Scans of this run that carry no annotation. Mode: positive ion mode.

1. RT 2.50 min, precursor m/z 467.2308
122.052 43
171.138 100
223.957 89
253.143 48
268.990 65
275.091 66
292.895 68
301.102 59
308.107 49
313.069 45
341.130 50
368.896 64
386.907 45
394.825 61
424.995 59
433.950 48
446.943 67
447.203 87
448.852 63
450.319 52
465.185 52
465.290 51

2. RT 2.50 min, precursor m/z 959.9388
175.065 74
287.086 81
343.111 40
358.943 50
410.825 45
432.883 36
445.132 38
501.159 54
552.767 42
603.879 75
618.732 40
620.875 74
676.891 44
727.543 100
794.261 89
817.832 70
826.977 45
865.206 42
892.597 59
922.025 43
923.023 46
942.156 40

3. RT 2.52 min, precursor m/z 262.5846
145.047 9
158.995 25
159.097 9
171.076 16
177.004 31
193.057 12
193.087 9
202.042 10
216.974 11
218.069 13
227.068 11
233.989 10
235.136 11
242.077 12
243.071 13
245.094 17
247.058 11
251.084 100
253.084 10
258.163 9
260.089 39
261.076 10

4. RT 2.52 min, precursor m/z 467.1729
123.074 40
176.073 44
183.067 52
197.126 38
265.145 100
299.845 40
303.113 33
313.076 45
324.224 37
341.112 44
361.873 36
364.121 38
368.901 39
371.373 40
374.842 51
377.780 61
378.066 40
378.817 37
381.126 37
445.051 43
447.264 39
465.176 48

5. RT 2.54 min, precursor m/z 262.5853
99.043 13
111.043 17
116.985 15
131.035 14
147.120 14
148.029 13
171.113 18
182.995 13
184.054 17
191.065 20
191.139 19
203.071 15
212.043 20
227.074 22
228.084 13
242.080 22
251.008 19
251.085 100
252.082 23
253.999 17
257.170 21
260.094 79

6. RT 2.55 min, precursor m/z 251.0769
87.043 26
96.048 24
97.026 57
104.008 32
107.049 71
115.038 43
170.994 27
183.005 39
185.041 30
193.064 94
194.069 29
195.056 25
201.004 28
202.070 26
204.041 25
206.077 26
210.082 28
216.938 35
221.051 27
234.949 100
237.026 43
249.032 39

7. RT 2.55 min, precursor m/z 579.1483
155.998 68
175.042 73
205.045 100
257.066 66
275.079 72
281.067 73
289.061 71
291.083 70
319.063 89
337.094 65
355.105 71
416.137 86
444.730 79
445.142 71
450.198 65
478.256 69
503.204 67
510.945 64
511.275 73
530.271 67
545.137 71
563.278 71

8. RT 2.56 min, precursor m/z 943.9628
367.105 6
376.125 3
480.175 9
480.674 4
481.178 3
483.184 100
484.187 18
485.190 8
499.149 7
710.270 4

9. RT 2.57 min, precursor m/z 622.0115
168.110 32
195.070 30
247.932 40
248.973 32
250.075 57
278.057 41
309.959 29
332.943 35
349.960 29
367.108 60
373.929 37
373.961 30
393.968 49
404.164 31
413.982 36
415.973 29
477.985 96
481.182 32
499.159 48
540.000 100
558.023 30
598.124 29

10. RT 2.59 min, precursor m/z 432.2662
89.058 5
133.084 11
177.111 22
371.234 3
415.254 100
416.254 26
417.259 7

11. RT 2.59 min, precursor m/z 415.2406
89.058 45
131.075 13
133.085 100
135.089 15
177.106 65
178.127 16
202.106 43
216.115 11
221.139 42
223.064 19
237.030 16
239.145 14
283.171 31
285.184 14
307.171 21
327.192 27
328.200 15
355.181 19
362.873 14
378.929 12
397.136 20
413.082 13

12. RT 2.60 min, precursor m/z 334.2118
215.127 100
216.129 12

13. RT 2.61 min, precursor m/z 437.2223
89.058 100
99.080 81
133.048 99
134.094 83
251.119 90
255.028 72
260.082 51
274.120 66
284.176 73
289.046 53
301.105 60
314.179 57
322.876 83
323.887 93
356.059 61
370.864 67
376.275 50
391.128 59
400.107 51
403.163 43
405.166 65
421.243 45

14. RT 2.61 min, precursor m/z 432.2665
115.036 22
177.110 20
205.066 33
274.890 25
285.140 33
303.087 18
340.020 26
345.094 21
353.993 16
363.204 14
372.152 16
372.188 22
383.898 23
392.368 17
393.994 30
399.249 16
399.976 22
402.892 20
404.684 20
405.160 22
415.254 100
422.113 21

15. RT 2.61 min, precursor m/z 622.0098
133.048 31
202.952 30
225.995 26
227.924 36
229.921 25
241.944 28
247.932 53
250.911 36
266.988 24
273.077 28
289.945 53
331.955 26
351.962 36
353.209 25
357.213 28
393.970 38
411.974 33
415.962 25
477.987 41
505.179 31
540.005 100
558.001 37

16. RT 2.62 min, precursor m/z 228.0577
97.032 16
127.072 21
133.071 31
158.997 15
159.946 20
170.996 18
201.036 18
203.040 26
210.983 17
216.084 33
228.058 100

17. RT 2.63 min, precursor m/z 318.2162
98.106 4
108.053 4
109.098 5
145.067 6
151.070 4
158.996 5
197.843 4
199.132 100
200.139 9
201.146 4
205.101 5
221.046 4
233.081 4
237.028 4
249.061 5
252.066 5
279.092 4
280.905 4
282.054 4
288.086 4
301.134 3
305.095 9

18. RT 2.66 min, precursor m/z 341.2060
84.081 36
103.074 70
109.068 34
133.084 94
147.099 100
155.109 34
173.114 31
177.108 21
181.049 49
222.825 21
253.167 43
269.076 35
269.126 30
283.158 13
307.073 23
307.170 19
308.962 16
310.144 23
312.931 27
323.037 20
324.226 16
341.211 70

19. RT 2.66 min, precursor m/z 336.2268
109.099 12
112.083 13
137.075 12
139.043 10
155.109 23
173.114 10
182.050 11
195.014 10
199.130 100
200.131 16
202.084 19
216.131 31
217.141 95
217.168 24
218.144 19
234.858 12
258.071 15
289.065 16
295.926 20
305.110 19
318.226 9
334.228 23

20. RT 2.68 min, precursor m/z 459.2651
89.061 24
133.085 40
133.118 9
134.088 11
175.090 8
177.113 100
181.052 9
208.091 9
221.134 27
223.149 10
242.080 8
263.124 9
290.081 8
294.858 9
327.199 13
370.882 9
371.226 19
377.119 10
394.821 7
421.986 7
444.217 10
457.335 10

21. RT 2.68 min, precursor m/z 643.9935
165.091 69
245.050 68
270.180 80
285.063 54
323.852 88
342.993 81
383.043 57
386.165 69
402.336 42
403.866 89
430.852 63
447.485 100
467.077 57
480.908 74
517.033 98
531.138 95
542.735 50
563.746 65
602.819 43
626.741 58
641.349 86
642.401 85

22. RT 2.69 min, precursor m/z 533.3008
133.085 84
181.041 100
195.114 68
219.096 65
219.126 68
229.918 57
235.148 82
265.145 85
289.065 61
423.499 62
429.329 79
434.054 68
445.218 70
460.125 91
476.813 68
492.049 62
501.156 88
506.831 64
507.483 84
521.529 73
531.175 69
531.247 72

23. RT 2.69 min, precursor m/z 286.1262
108.041 69
123.041 29
156.010 100
161.060 33
167.061 47
202.105 19
221.058 17
222.905 19
223.204 4
226.031 20
229.061 12
245.067 34
249.247 26
251.105 27
262.907 36
263.004 47
264.124 14
266.908 39
277.099 22
284.278 24

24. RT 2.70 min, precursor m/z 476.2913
121.085 4
123.113 4
133.085 21
177.112 9
203.053 4
213.092 5
216.124 14
217.123 4
260.109 4
263.089 4
273.122 4
294.093 4
344.100 5
371.230 5
391.108 3
410.071 4
414.693 4
459.277 100
459.556 4
460.282 15
461.277 8
474.231 30

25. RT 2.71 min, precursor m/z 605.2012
162.992 10
185.103 9
189.034 13
199.177 10
233.068 10
249.112 30
250.112 25
251.117 19
258.064 10
367.172 10
397.125 20
415.147 13
428.055 9
443.162 17
444.100 16
450.119 12
463.120 11
477.136 14
590.206 15
602.211 100
602.717 39
603.209 66

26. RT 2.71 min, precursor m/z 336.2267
109.098 8
158.993 7
163.114 7
194.055 7
194.167 6
196.005 5
199.131 30
200.147 7
215.127 100
216.132 6
217.141 27
240.055 9
244.020 5
275.045 7
275.074 13
275.193 5
287.023 5
288.193 5
293.181 5
305.097 12
308.907 7
329.167 5

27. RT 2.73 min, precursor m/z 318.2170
109.099 9
167.067 13
175.070 15
188.024 15
192.050 16
197.058 10
199.132 100
199.959 11
200.135 43
207.098 10
219.102 11
231.080 9
233.091 10
234.081 11
249.113 38
255.132 10
269.015 19
269.085 10
271.320 10
275.094 10
289.962 13
315.101 10

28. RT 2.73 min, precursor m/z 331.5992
85.028 8
98.974 14
103.051 8
116.986 9
149.062 21
166.000 11
167.067 40
175.072 8
177.996 9
181.082 17
187.073 13
206.056 8
231.097 8
243.068 8
249.113 33
265.042 10
286.137 8
310.059 8
311.087 10
320.102 100
321.106 15
329.109 73

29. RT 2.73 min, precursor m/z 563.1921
133.089 57
137.061 47
139.036 40
181.047 57
201.037 41
205.079 100
285.119 47
316.083 47
352.762 69
353.138 46
393.199 54
412.180 43
419.137 53
430.844 45
448.872 46
449.238 52
496.535 66
501.301 58
527.014 68
534.689 55
546.997 40
560.306 52

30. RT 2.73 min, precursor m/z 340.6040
151.028 10
167.049 15
167.071 10
181.022 14
191.028 12
195.010 14
215.065 12
219.107 14
221.125 10
229.152 11
249.116 41
265.041 12
267.101 17
269.012 10
271.054 10
305.092 12
307.090 16
311.084 13
320.098 100
321.101 21
328.104 11
329.105 67

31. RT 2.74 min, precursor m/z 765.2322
245.113 58
249.102 54
286.024 65
350.910 73
361.050 73
371.209 66
375.399 100
410.853 73
442.692 57
530.200 85
534.199 66
549.085 60
553.061 64
587.705 97
595.164 59
607.140 68
614.941 54
639.199 69
648.741 64
685.411 72
708.043 90
739.106 61

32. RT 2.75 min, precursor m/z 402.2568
89.058 4
103.074 20
133.086 21
147.101 9
177.111 6
191.128 5
235.152 4
385.242 100
386.243 11
387.244 3

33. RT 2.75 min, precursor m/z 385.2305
89.059 39
103.074 100
103.108 7
133.086 55
134.089 7
147.099 79
177.111 48
183.099 7
185.129 8
192.157 8
221.136 10
253.162 10
265.162 10
283.136 6
283.175 14
323.181 8
324.974 7
325.878 6
329.886 6
341.210 14
372.027 8
383.147 6

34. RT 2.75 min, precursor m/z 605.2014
197.046 73
249.117 73
250.080 85
255.096 52
260.932 48
273.025 53
289.179 86
297.057 100
315.840 74
322.074 66
375.042 64
387.840 95
415.125 57
423.519 49
435.007 67
486.008 100
508.966 53
577.224 58
590.975 50
591.175 52
592.200 67
603.203 99

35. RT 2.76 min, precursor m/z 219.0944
123.082 90
142.074 63
143.045 85
156.087 100
173.055 80
175.071 99
186.065 88
188.068 35
189.092 63
190.088 67
201.092 79
202.090 27

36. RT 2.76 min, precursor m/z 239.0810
174.991 59
185.137 79
190.090 100
219.053 86
220.104 75

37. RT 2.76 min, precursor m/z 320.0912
107.073 35
161.011 39
161.061 33
189.003 41
189.068 9
195.016 35
199.137 100
216.979 28
219.102 28
229.113 20
241.953 48
249.116 33
301.155 28
302.088 43
302.944 27
311.150 29
318.231 99

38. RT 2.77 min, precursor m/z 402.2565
89.060 6
103.073 17
133.085 9
147.101 13
177.112 7
221.140 5
298.186 3
341.208 3
385.245 100
386.248 12
387.249 5

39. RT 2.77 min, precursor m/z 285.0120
92.067 28
151.038 18
156.010 100
158.002 15
167.067 15
186.025 6
191.959 18
192.006 19
203.983 16
214.133 17
221.154 13
222.915 25
245.084 23
248.104 25
253.248 15
257.100 27
267.058 26
269.237 17
277.132 17
283.016 22
283.154 43

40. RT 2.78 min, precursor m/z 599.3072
138.054 50
139.069 62
153.125 89
206.050 59
244.025 60
295.151 50
315.860 36
341.959 67
369.011 40
389.125 37
423.146 59
431.894 46
438.910 53
453.841 47
461.253 79
511.982 100
526.526 49
541.178 70
541.845 55
561.156 60
589.235 52
597.155 90

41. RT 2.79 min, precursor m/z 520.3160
89.060 7
90.068 7
133.087 20
162.067 7
177.114 16
185.058 7
217.048 6
235.060 6
237.134 6
257.079 6
275.126 7
327.213 9
341.129 6
432.481 6
433.936 5
454.091 6
454.278 6
459.163 6
503.306 100
504.309 52
505.310 7
507.510 10

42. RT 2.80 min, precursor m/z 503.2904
133.087 39
159.101 16
164.112 22
177.110 100
178.109 25
221.140 38
239.140 17
246.000 21
265.162 31
291.035 16
301.079 17
321.040 16
327.201 15
368.872 16
408.997 17
418.110 16
431.934 16
434.961 18
444.299 18
459.269 29
475.785 15
501.266 17

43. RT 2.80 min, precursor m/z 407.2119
165.055 46
181.046 42
183.096 41
195.013 38
213.147 56
215.138 41
226.074 34
249.050 52
266.079 49
275.103 38
288.042 49
304.084 29
308.990 55
330.881 56
334.858 34
346.253 100
363.166 60
363.239 36
373.090 30
395.841 30
400.127 48
405.130 41

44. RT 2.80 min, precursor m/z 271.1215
166.079 41
169.097 30
186.069 39
189.045 28
200.083 20
202.099 29
206.160 32
227.109 32
234.951 100
235.129 38
235.945 37
249.113 35
252.960 72
255.014 30
255.175 30
259.080 30

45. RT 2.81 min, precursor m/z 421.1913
139.045 31
181.044 40
192.038 100
272.083 41
297.115 39
299.842 29
304.922 34
329.112 30
330.109 41
331.130 34
338.972 30
342.063 30
362.061 41
363.175 59
363.234 46
364.212 37
376.110 36
386.232 31
401.153 38
405.234 47
419.130 44
419.184 37

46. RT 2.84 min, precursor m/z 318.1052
99.040 19
165.040 28
172.967 23
177.000 30
180.953 21
189.006 20
223.103 23
225.058 24
227.048 32
234.089 31
253.041 25
254.006 20
267.093 20
269.001 20
271.907 35
283.078 23
284.085 30
285.088 28
287.122 20
305.096 100
314.094 33
316.221 21

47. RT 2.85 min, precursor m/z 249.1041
158.085 36
159.076 100
160.053 29
161.057 35
161.097 25
175.062 10
175.140 52
180.073 34
185.053 30
185.988 8
187.078 40
188.079 19
189.095 38
190.098 27
204.075 54
205.115 10
207.088 25
212.921 27
218.099 33
230.995 25
231.933 39

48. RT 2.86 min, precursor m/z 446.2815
89.059 5
103.076 16
133.085 17
147.102 13
177.110 11
221.138 3
429.269 100
430.273 18
431.277 3

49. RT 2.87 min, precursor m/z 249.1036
145.049 38
146.071 35
159.079 27
160.082 34
161.059 24
169.070 24
173.028 30
174.161 29
187.072 100
197.026 51
199.071 40
200.076 35
203.076 35
204.077 53
205.037 43
206.085 32
207.104 37
217.087 32
219.098 54
223.061 38
231.141 27
233.113 41

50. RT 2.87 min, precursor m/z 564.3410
89.058 21
132.071 5
133.086 25
175.099 4
177.114 21
201.095 4
205.064 4
217.086 4
229.130 4
237.005 4
249.141 4
263.098 5
355.104 4
356.121 5
400.114 4
401.153 4
503.303 5
546.324 5
547.332 100
548.337 27
549.344 6
559.471 5

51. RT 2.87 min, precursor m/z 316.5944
137.061 31
143.003 37
146.993 41
153.051 44
159.077 36
183.081 100
189.043 56
189.090 30
201.004 30
207.065 34
213.128 31
237.111 32
249.126 37
250.110 34
253.047 35
263.006 36
265.143 33
287.052 31
301.126 32
305.095 39
308.048 35
314.090 47

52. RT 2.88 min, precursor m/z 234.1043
145.137 6
158.996 22
161.061 30
177.100 28
185.059 41
189.037 16
189.069 44
191.087 36
205.096 4
206.979 19
207.050 43
212.098 100
225.060 10

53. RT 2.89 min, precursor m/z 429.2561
89.058 48
103.073 89
133.085 62
133.120 13
135.095 10
147.101 100
177.109 28
191.127 26
221.140 15
272.990 11
308.006 10
309.183 9
338.062 9
341.220 9
349.201 10
362.835 8
363.178 11
374.053 12
381.260 8
385.232 9
418.109 12
426.731 11

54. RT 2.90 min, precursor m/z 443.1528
103.042 25
103.074 16
147.098 24
163.114 14
174.035 15
177.114 36
249.109 36
259.054 24
265.169 15
283.176 28
285.100 19
297.192 13
301.212 13
312.063 12
313.047 15
380.844 25
423.068 13
424.348 18
429.270 100
435.855 15
441.161 19
441.263 27

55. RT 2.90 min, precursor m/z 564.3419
161.095 16
219.015 25
249.109 36
277.216 23
284.075 28
284.126 26
291.128 20
305.151 18
360.103 18
363.068 17
365.073 25
379.158 22
390.067 18
398.182 15
444.169 16
495.159 16
505.116 16
507.009 22
521.189 23
527.884 21
547.333 100
548.326 21

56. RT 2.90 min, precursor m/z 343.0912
86.094 9
97.025 8
146.994 8
165.087 11
169.050 7
171.075 8
181.050 100
182.051 10
187.074 10
199.059 9
232.022 8
235.936 9
256.027 11
267.155 7
276.082 8
296.032 10
296.095 7
300.919 8
303.101 12
311.125 7
325.093 14
341.190 11

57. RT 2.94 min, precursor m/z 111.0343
74.973 20
81.519 19
81.581 6
90.526 29
96.012 32
99.012 18
99.530 100

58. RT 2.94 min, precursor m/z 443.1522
123.118 84
163.037 69
187.037 88
218.085 17
248.947 75
253.107 73
271.072 71
277.043 80
297.107 100
330.326 85
362.695 72
393.414 93
407.239 36
416.951 40
427.172 57
432.199 50
441.149 69
441.213 54
441.286 56

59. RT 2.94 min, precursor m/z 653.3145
117.091 50
181.050 45
193.013 72
258.077 48
281.083 87
289.029 86
373.019 77
390.348 60
423.186 46
481.256 69
515.994 84
520.117 73
524.807 45
540.031 65
541.096 57
545.161 56
563.306 48
617.151 46
645.168 47
645.213 100
651.315 63
651.682 47

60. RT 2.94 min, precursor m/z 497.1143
109.028 6
127.036 4
143.082 4
181.049 93
182.052 6
183.060 4
199.061 4
207.106 3
325.094 15
343.102 17
344.126 5
427.348 4
440.265 3
449.138 4
454.332 4
495.277 100

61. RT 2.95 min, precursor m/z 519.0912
177.056 42
181.061 41
226.058 32
233.157 32
297.095 46
321.934 33
336.074 40
339.985 37
349.073 40
395.478 69
412.838 37
417.087 36
426.854 36
430.387 47
434.323 60
446.189 51
485.052 76
494.172 39
498.507 40
507.500 100
516.199 42
517.538 45

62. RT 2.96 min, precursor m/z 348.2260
229.143 100
230.147 14

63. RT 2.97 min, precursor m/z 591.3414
87.043 42
133.089 100
177.107 37
180.947 28
210.988 41
268.868 38
287.071 37
307.268 38
327.070 30
348.840 30
397.425 28
425.071 31
467.456 53
502.111 39
503.098 28
512.610 33
527.367 33
541.096 28
547.319 50
549.145 28
552.072 28
566.780 37

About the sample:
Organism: Homo sapiens
MS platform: maXis
Run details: clinical group: healthy; method: C18 reverse phase, ESI positive, maXis; extract: ethanol-water 1:1; material: facial skin swab
Study: Shiseido skin samples
Accession: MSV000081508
